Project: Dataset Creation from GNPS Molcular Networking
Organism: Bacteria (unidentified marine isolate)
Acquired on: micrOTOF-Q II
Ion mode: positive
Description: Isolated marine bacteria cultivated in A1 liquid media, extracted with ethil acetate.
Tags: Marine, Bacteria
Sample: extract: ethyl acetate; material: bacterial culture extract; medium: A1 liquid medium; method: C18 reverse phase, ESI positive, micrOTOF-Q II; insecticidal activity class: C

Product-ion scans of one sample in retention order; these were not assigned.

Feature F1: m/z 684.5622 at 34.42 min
+++ [>25%] | 684.5568
+ [<5%] | 301.2714 667.5236 363.3033 302.2636 291.2230 341.3352 404.3355 668.5250 346.3018 541.4050 299.2848 603.4051 669.5593 577.4714 447.2818 431.3158 316.2097 495.4091 681.4861 271.1120 330.1614 253.1935 417.3828 111.1164 682.4829 295.1650 421.2147

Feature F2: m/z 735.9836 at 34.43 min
+++ [>25%] | 733.5429
++ [5-25%] | 117.0908 493.3903 227.2003 245.1720 361.2196 280.1901
+ [<5%] | 663.4611 709.5613 624.4795 278.1653 267.2485 694.5615 388.2713 255.2325 314.7346 337.0426 342.3702 111.0758 133.0874 295.2673 306.1680 320.7422 368.7402 406.0899 693.5443 287.2044 602.3475

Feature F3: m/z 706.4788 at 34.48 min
+++ [>25%] | 693.5477 341.3462 358.2554 580.4606 353.2108 703.9983 133.0856 703.5038 385.3589 298.1665
++ [5-25%] | 296.1918 665.5411 383.1424 421.3755 380.2887 679.4017 377.2115 535.4478 421.2346 560.8463 354.2299 697.4777 694.5546 696.4277 695.4850 336.7796 704.5109 314.2400

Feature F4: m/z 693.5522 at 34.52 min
+++ [>25%] | 690.5168 691.5108 580.4617 467.3788 449.3705 691.9691 407.3002
++ [5-25%] | 358.2660 581.4805 562.4446 450.3784 273.1886 552.4683 563.3752 366.2528 427.2838 523.3812 284.1260 447.3227 349.2783 115.0779 262.1526 564.3918 621.4103 293.1956 292.3100 666.5555 117.0897

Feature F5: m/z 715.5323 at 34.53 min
+++ [>25%] | 715.5327
++ [5-25%] | 489.3637 602.4454 603.4499 572.4371 490.3792
+ [<5%] | 443.3595 376.2898 459.3524 444.3609 604.4549 699.5388 556.4371 279.1777 713.9725 336.1910 353.2132 283.2495 392.2631 133.0874 713.5423 432.7845 371.1756 621.3890 327.1974 491.3757 573.3955 582.4655

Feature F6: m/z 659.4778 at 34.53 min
+++ [>25%] | 385.3667 325.2664 341.3385 650.9598 356.2908 459.2801 657.4706 297.3172 397.2409 276.1570 133.0879 399.8094 342.3504 421.2321 265.1653 353.2137 287.1459 117.0831 579.4844 89.0569 525.3110 355.7876 441.2649 463.2383 309.1967 552.4531 281.2487 608.3668

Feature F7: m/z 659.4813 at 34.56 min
+++ [>25%] | 133.0851 385.3694 341.3394 353.2174 659.4785 117.0885 309.1917 265.1618 650.9531 524.8117 327.1986 459.2703 657.3760 377.8076 657.5184
++ [5-25%] | 527.2960 287.1706 297.3186 651.4736 276.1505 397.2425 296.1892 485.3138 311.2067 333.7918 377.2040 580.4590 442.2842

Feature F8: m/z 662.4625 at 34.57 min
+++ [>25%] | 385.3623 341.3423 527.3043 117.0884 133.0887 659.9809 297.3137 333.1839 377.2223 356.2928 89.0531 336.2571 657.3693 309.1993 311.2821 501.3257 507.2766 334.2684 525.8458 443.3070 653.4479 659.6166 371.2229 651.4673 639.3435

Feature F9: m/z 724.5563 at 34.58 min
+++ [>25%] | 724.5558
++ [5-25%] | 721.5157 311.2888 722.5056 95.0809 708.5695 385.3597 709.5715 301.2679 377.7959 353.1969 489.4090 469.3938 367.2252 705.4794 347.2939 349.2466 115.0589 283.1696 705.1549
+ [<5%] | 125.0992 273.2532 336.7545 383.7319 308.6974 317.6968 377.2130 291.3065

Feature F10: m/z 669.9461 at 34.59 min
+++ [>25%] | 471.0936 655.5126 116.0726 363.2918 283.1586 445.4416 661.5948 448.2934 309.1823 467.1160 667.9727 274.2170 662.4397 473.4053 298.2999 331.2353 419.2669 366.8420 393.4838 351.2020 425.3118 561.3464 105.0315 291.2437 283.2449 454.2642 487.3333 652.5051

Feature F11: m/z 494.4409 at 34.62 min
+++ [>25%] | 329.3039 494.4443
++ [5-25%] | 330.3037 285.2790 387.3530 97.0987 117.0927 111.1120 375.1938 125.1277
+ [<5%] | 141.1661 347.3136 103.0651 388.3450 98.0994 348.3148 455.1482 131.1037 347.4178 133.0791 99.1173 126.1448 176.9851 463.4130 134.9505 91.0460 286.2615 448.1471

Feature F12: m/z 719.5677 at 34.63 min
+++ [>25%] | 606.4753 475.3907 607.4727 717.5454 691.5571 716.5253 493.3934 358.2660 447.3859 476.3878
++ [5-25%] | 588.4731 362.3055 608.4816 692.5576 717.7485 492.3979 578.4667 494.3931 448.4037 363.3001 132.0895 621.4156 319.3131 335.2245 590.4732 693.5798 333.2064 340.2552

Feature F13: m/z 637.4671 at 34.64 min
+++ [>25%] | 341.3464 133.0848 385.3692 635.3919 623.5079 377.2159 353.2181 309.1880 355.7908 591.3594 254.1439 629.4418 336.2546 631.4316 297.3141 502.8000 399.8254 356.2789 441.2711 628.9609 265.1611 386.3828
++ [5-25%] | 293.1998 485.3211 320.6791 634.4487 439.2598 529.3334

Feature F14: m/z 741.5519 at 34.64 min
+++ [>25%] | 741.5471
++ [5-25%] | 515.3809 628.4684 516.3798 629.4646
+ [<5%] | 721.5699 402.2888 598.4548 392.2449 599.4487 469.3659 583.4606 630.4689 722.5758 470.3708 403.2986 485.3669 608.4935 582.4602 279.1788 496.3843 711.5435 727.5568 723.5800 412.3554 738.5554 725.5341 277.1519

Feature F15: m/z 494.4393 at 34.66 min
+++ [>25%] | 329.3033 494.4393 387.3436
++ [5-25%] | 285.2777 330.3047 111.1172 97.0984 117.0914 477.4115
+ [<5%] | 347.3068 125.1297 388.3499 133.0826 375.1977 331.3132 281.1998 286.2751 389.3658 127.1423 113.1331 329.1792 478.4067 101.0578 132.1355 243.2501 96.0389 345.2856 436.3087

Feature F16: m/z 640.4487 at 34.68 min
+++ [>25%] | 385.3624 638.5137 341.3379 133.0828 377.2244 623.4909 353.2110 254.1411 276.1609 336.2546 459.2987 398.2403 637.9521 333.1803 386.3672 505.2906 421.2322 283.1568 557.4096 638.3142 314.2531 441.2943 287.6909 517.4434 297.3238 283.2410 508.4466 299.2930

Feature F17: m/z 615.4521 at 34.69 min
+++ [>25%] | 341.3464 309.1935 133.0863 385.3710 265.1645 415.2585 377.2163 613.3669 353.2157 371.2435 117.0908 342.3358 441.2758 353.3381
++ [5-25%] | 569.3112 349.1700 486.3235 283.1825 327.2053 573.3428 269.2472 463.2397 429.3839 383.2442

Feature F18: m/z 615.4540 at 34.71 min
+++ [>25%] | 615.4528 341.3380 397.2464 385.3665 133.0839 441.2623 297.3050 415.2506 117.0874 377.8007 327.1985 336.2498
++ [5-25%] | 377.2173 333.1879 613.3909 547.3419 485.3227 612.5446 529.3474 591.3413 371.2245 525.2850 606.9240 380.2766 607.4336 353.2098 609.9241 483.2843

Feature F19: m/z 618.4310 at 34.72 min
+++ [>25%] | 377.2154 133.0883 616.4424 385.3710 341.3325 353.2138 613.3287 615.4380 358.2736 309.1968 397.2403 342.3401 380.7811 609.3948 358.7933 479.2485 265.1734 591.3580 416.2365
++ [5-25%] | 473.2997 97.0991 419.2219 421.2322 483.2790 491.4178 513.3607 616.6678

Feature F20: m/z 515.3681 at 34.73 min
+++ [>25%] | 515.3707
++ [5-25%] | 513.4089
+ [<5%] | 476.0959 473.1089 106.0876 477.1130 352.1578 489.6820 327.1706 512.9266 499.3951 500.2759 496.3869 497.2612 328.2148 480.2104 499.5444 413.0840 512.4109 495.3871 471.0870 494.3522 511.9180 479.0335 291.2246 296.0243 510.3716 512.6561

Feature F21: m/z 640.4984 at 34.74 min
+++ [>25%] | 301.2716 302.2814 341.3372 133.0813
++ [5-25%] | 623.5076 638.5485 377.2141 309.1957 360.3274 397.2389 359.3122 421.2327 111.1103 319.2776 417.3612 378.1975 441.2457 385.3494 315.2972 613.3445 503.3272 254.1307 265.1861 276.1501 467.3788 455.3328 458.7628 567.3073

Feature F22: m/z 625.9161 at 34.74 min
+++ [>25%] | 586.4243 415.2538 623.4492 485.3524 609.4104 328.6671 283.1699 611.4889 581.4174 133.1089 362.1835 376.3105 541.4103 496.3565
++ [5-25%] | 397.2630 282.1635 250.0837 526.3183 610.4229 115.1160 95.0836 418.2496 284.1301 495.4003 592.3909 110.0890 322.1799 127.0695

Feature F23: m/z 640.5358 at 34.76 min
+++ [>25%] | 640.5325 301.2737
++ [5-25%] | 302.2786 623.5068 133.0854 359.3138
+ [<5%] | 385.3718 417.3481 342.3443 377.2127 387.3726 287.1467 638.4985 386.3611 319.2886 360.3274 369.2185 309.1873 353.2215 341.3444 297.2946 376.2238 441.2725 459.2785 613.3244 315.2820 371.2399 273.7715

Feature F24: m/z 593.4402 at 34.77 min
+++ [>25%] | 133.0820 341.3344 591.4690 385.3689 579.4740 117.0864 327.2005 276.1564 503.3287 353.2126 309.1893 421.2333 548.3472 397.2303 569.3054 447.3996
++ [5-25%] | 377.2151 419.2380 441.2949 356.2867 265.1616 283.1754 155.0540

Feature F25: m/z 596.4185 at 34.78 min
+++ [>25%] | 341.3322 377.2050 385.3798 421.2402 336.2581 459.2740 298.1674 133.0951 342.3349 283.1785 513.3816 579.4857 463.2536 422.2272 461.7487 559.3552 525.2779 580.4772 327.2084 419.2141 254.1380 397.2435 569.3099 485.3737 487.3151 117.0845 594.5955

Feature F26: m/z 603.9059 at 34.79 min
+++ [>25%] | 601.4590
++ [5-25%] | 341.3452 117.0859 284.1650 385.3678 447.4035 305.2433 316.2908 356.2425 545.3384 136.8562 585.2845 163.1082 586.3962 313.2350 272.1555 280.1750 366.2463 551.5016 110.0626 398.2445 413.3758 456.7119 362.1842 487.3468 419.1808 319.1490 469.2415

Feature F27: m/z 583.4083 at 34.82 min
+++ [>25%] | 583.4169 93.0624
++ [5-25%] | 283.2652 530.3588 441.3126 107.0855 525.3548 105.0656 485.3748 95.0792 433.2954 474.3008 309.1791 580.6719 446.3060 502.3246 468.2936 531.4008 267.1143 565.3922 541.2450 386.3751 510.1621 469.3282 581.6668 447.3557 437.3826 278.2251

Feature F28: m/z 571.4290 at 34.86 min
+++ [>25%] | 133.0837 333.1804 342.3397 569.3143 297.3053 341.3390 371.2265 399.3636 547.3353 283.1682 421.2426 503.3226 551.4744 309.1895 377.2181 385.3622 552.4727 535.5131 441.2659 353.2036 481.2458 415.2577 447.4125 525.2993 107.0880 177.1207

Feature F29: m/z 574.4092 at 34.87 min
+++ [>25%] | 133.0862 336.2522 341.3434 283.1856 421.2450 333.1854 570.3060 571.4255 117.0846 471.3892 378.2338 572.5846 276.1753 403.2448 499.3536 386.3698 569.3193 310.1876 281.2368 287.1716 296.1823

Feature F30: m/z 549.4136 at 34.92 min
+++ [>25%] | 298.3448 341.3386 377.2029 547.3329 133.0855 385.3614 353.2104 525.3130 327.1967 421.2182 406.2456
++ [5-25%] | 309.1758 311.1975 283.2565 325.7785 415.3056 265.1927 268.2566 356.2585 299.3301 132.0623 182.7922 91.0521 297.3104 369.0848
